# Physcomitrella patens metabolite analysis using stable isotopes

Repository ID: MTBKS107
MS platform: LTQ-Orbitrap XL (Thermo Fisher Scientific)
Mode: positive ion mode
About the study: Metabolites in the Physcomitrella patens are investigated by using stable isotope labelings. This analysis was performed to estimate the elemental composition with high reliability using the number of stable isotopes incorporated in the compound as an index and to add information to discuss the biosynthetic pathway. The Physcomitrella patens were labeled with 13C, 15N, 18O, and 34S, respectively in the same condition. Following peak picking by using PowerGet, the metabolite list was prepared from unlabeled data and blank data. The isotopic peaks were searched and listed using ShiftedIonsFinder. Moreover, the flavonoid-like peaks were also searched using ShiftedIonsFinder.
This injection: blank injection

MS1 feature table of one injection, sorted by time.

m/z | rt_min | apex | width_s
502.301 | 27.39 | 2.9e3 | 15
223.068 | 27.43 | 3.8e3 | 33
404.319 | 27.43 | 3.1e3 | 83
578.198 | 27.47 | 3.1e3 | 33
115.017 | 27.47 | 3.0e3 | 48
223.059 | 27.51 | 4.7e3 | 33
321.167 | 27.51 | 4.4e3 | 168
195.138 | 27.51 | 3.6e3 | 51
406.335 | 27.51 | 3.3e3 | 53
259.190 | 27.51 | 3.2e3 | 20
161.154 | 27.60 | 3.7e3 | 15
578.187 | 27.60 | 3.4e3 | 26
225.112 | 27.60 | 3.2e3 | 82
352.269 | 27.64 | 4.6e3 | 44
143.143 | 27.64 | 4.4e3 | 23
295.194 | 27.64 | 3.9e3 | 36
231.159 | 27.64 | 3.8e3 | 102
376.379 | 27.64 | 3.0e3 | 13
290.233 | 27.68 | 5.1e3 | 69
139.112 | 27.68 | 3.5e3 | 89
187.096 | 27.68 | 3.1e3 | 41
204.027 | 27.77 | 3.4e3 | 18
129.127 | 27.81 | 1.1e4 | 26
268.212 | 27.81 | 7.9e3 | 15
111.117 | 27.81 | 7.7e3 | 21
180.159 | 27.81 | 3.4e3 | 28
396.223 | 27.86 | 3.3e3 | 59
270.170 | 27.90 | 3.4e3 | 69
185.117 | 27.94 | 6.0e3 | 236
351.221 | 27.94 | 3.6e3 | 152
786.253 | 27.94 | 3.4e3 | 51
550.359 | 27.94 | 3.3e3 | 105
173.117 | 27.98 | 3.8e3 | 91
198.389 | 27.98 | 2.9e3 | 23
360.202 | 28.03 | 1.3e4 | 390
183.988 | 28.03 | 7.5e3 | 91
266.196 | 28.03 | 6.7e3 | 38
554.354 | 28.03 | 3.5e3 | 71
259.154 | 28.07 | 4.0e3 | 56
274.238 | 28.11 | 5.2e3 | 10
